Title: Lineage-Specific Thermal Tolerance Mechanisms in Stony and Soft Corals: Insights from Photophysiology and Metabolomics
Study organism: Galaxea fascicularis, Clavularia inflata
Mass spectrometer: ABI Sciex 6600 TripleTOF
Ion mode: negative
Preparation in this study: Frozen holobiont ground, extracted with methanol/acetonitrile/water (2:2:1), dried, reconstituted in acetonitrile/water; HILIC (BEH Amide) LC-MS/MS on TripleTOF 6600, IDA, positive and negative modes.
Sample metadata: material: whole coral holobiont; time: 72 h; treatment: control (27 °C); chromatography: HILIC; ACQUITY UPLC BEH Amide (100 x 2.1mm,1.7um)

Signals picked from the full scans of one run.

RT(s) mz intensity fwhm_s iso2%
354 243.099 1.0e8 4 1
354 83.025 2.1e7 11 -
360 341.109 2.7e7 3 3
362 92.025 2.5e7 3 -
366 200.093 3.3e7 3 -
371 680.958 2.2e7 6 6
371 532.983 1.9e7 7 5
372 141.017 5.6e8 7 1
372 387.026 1.2e8 6 3
372 305.023 1.1e8 6 2
372 85.004 6.9e7 21 -
372 410.987 6.7e7 7 2
372 574.994 6.5e7 6 4
372 469.029 6.4e7 6 4
372 223.020 5.7e7 6 -
372 492.991 5.2e7 6 3
372 656.997 5.2e7 5 5
372 328.984 4.6e7 7 2
372 345.015 3.9e7 7 2
372 427.019 3.5e7 6 3
372 551.032 3.3e7 5 4
372 246.981 3.0e7 9 -
372 509.022 3.0e7 6 4
372 739.000 2.9e7 5 5
372 614.986 2.2e7 6 5
372 633.036 2.0e7 5 7
372 83.025 2.0e7 12 -
372 696.989 2.0e7 6 6
372 762.961 1.8e7 5 6
372 181.009 1.7e7 9 -
372 821.002 1.6e7 5 9
372 263.012 1.4e7 7 -
372 99.006 2.4e7 9 -
372 124.002 1.5e7 7 -
379 92.025 2.5e7 10 -
383 85.004 5.4e7 3 -
383 146.046 1.8e7 5 -
385 92.025 2.5e7 15 -
386 214.049 1.5e7 4 2
387 179.056 5.2e7 7 1
389 85.004 5.3e7 9 -
389 239.077 2.2e7 5 2
392 83.025 2.0e7 15 -
397 83.025 1.9e7 5 -
403 85.004 5.3e7 3 -
405 194.906 2.3e7 16 -
407 85.004 5.5e7 5 -
407 92.025 2.4e7 11 -
408 216.909 2.0e7 3 -
409 96.960 7.1e8 4 -
409 194.927 2.0e8 4 9
409 98.956 3.3e7 4 -
410 85.004 5.8e7 5 -
410 478.791 1.8e7 3 -
411 238.892 2.5e8 4 2
411 174.937 2.8e7 7 -
412 83.025 2.1e7 15 -
418 92.025 2.3e7 3 -
423 83.025 1.9e7 9 -
425 85.004 5.2e7 13 -
429 92.025 2.3e7 7 -
429 83.025 1.9e7 5 -
432 83.025 1.9e7 5 -
435 85.004 5.2e7 7 -
439 92.025 2.3e7 4 -
447 92.025 2.3e7 8 -
447 83.025 1.9e7 12 -
455 92.025 2.2e7 6 -
460 85.004 5.1e7 13 -
460 83.025 1.9e7 17 -
466 92.025 2.2e7 3 -
468 85.004 5.1e7 9 -
468 92.025 2.2e7 5 -
468 83.025 1.8e7 11 -
474 85.004 5.1e7 16 -
478 116.929 1.4e7 7 -
483 92.025 2.1e7 12 -
484 83.025 1.9e7 11 -
490 92.025 2.0e7 7 -
490 85.004 5.0e7 11 -
490 201.026 2.4e7 175 -
491 116.929 1.5e7 7 -
492 217.003 1.6e7 179 -
493 194.906 3.1e7 120 -
493 116.929 1.5e7 3 -
498 83.025 1.8e7 3 -
500 92.025 2.0e7 7 -
500 83.025 1.8e7 4 -
505 83.025 1.7e7 4 -
508 92.025 1.7e7 5 -
509 83.025 1.6e7 5 -
514 83.025 1.6e7 5 -
518 83.025 1.6e7 7 -
524 85.004 4.3e7 15 -
535 83.025 1.5e7 4 -
538 85.004 4.1e7 4 -
538 83.025 1.5e7 5 -
544 83.025 1.5e7 4 -
548 92.025 1.5e7 9 -
554 83.025 1.4e7 7 -
554 92.025 1.4e7 7 -
558 85.004 4.3e7 10 -
558 83.025 1.4e7 14 -
559 92.025 1.5e7 4 -
564 85.004 3.8e7 4 -
573 83.025 1.4e7 4 -
576 83.025 1.4e7 3 -
579 85.004 4.2e7 15 -
589 92.025 1.4e7 15 -
590 172.958 3.7e7 15 7
590 154.947 1.7e7 14 -
595 92.025 1.9e7 6 -
595 83.025 1.4e7 6 -
597 85.004 4.8e7 3 -
598 83.025 1.5e7 3 -
602 92.025 2.5e7 7 -
602 83.025 1.4e7 4 -
610 85.004 6.3e7 13 -
612 92.025 3.3e7 11 -
615 85.004 6.9e7 15 -
615 92.025 3.4e7 13 -
615 91.030 1.8e7 3 -
615 83.025 1.7e7 3 -
624 126.970 2.8e7 10 -
624 90.010 2.5e7 3 -
624 83.025 1.9e7 6 -
625 149.994 5.2e7 17 -
625 91.030 1.6e7 5 -
627 116.929 1.6e7 8 -
629 92.025 2.6e7 8 -
629 83.025 1.8e7 5 -
631 85.004 6.1e7 7 -
631 116.928 2.2e7 8 -
634 116.929 2.1e7 15 -
634 83.025 1.7e7 3 -
635 149.994 5.2e7 39 -
641 85.004 6.5e7 7 -
643 85.004 7.2e7 10 -
644 91.030 1.7e7 13 -
645 92.025 2.9e7 12 -
647 83.025 1.8e7 3 -
649 92.025 2.8e7 5 -
649 83.025 1.8e7 4 -
650 126.970 2.3e7 4 -
653 91.030 1.7e7 17 -
655 83.025 1.9e7 10 -
661 126.970 2.2e7 10 -
662 85.004 7.1e7 6 -
664 85.004 7.3e7 4 -
667 91.030 1.6e7 11 -
675 85.004 7.9e7 15 -
676 91.030 1.5e7 9 -
679 126.970 2.8e7 21 -
679 92.025 2.7e7 17 -
681 116.929 1.8e7 17 -
689 126.970 2.9e7 18 -
694 91.030 1.4e7 14 -
695 92.025 2.5e7 15 -
695 116.929 2.3e7 15 -
697 83.025 2.4e7 39 -
697 85.004 7.9e7 9 -
698 91.030 1.4e7 3 -
701 83.025 2.6e7 9 -
706 85.004 8.2e7 6 -
706 116.929 2.3e7 7 -
711 126.970 2.7e7 3 -
712 116.929 2.3e7 3 -
717 149.994 5.3e7 48 -
717 126.970 2.9e7 7 -
717 92.025 2.4e7 7 -
717 116.929 2.3e7 7 -
718 85.004 8.4e7 8 -
718 83.025 2.5e7 11 -
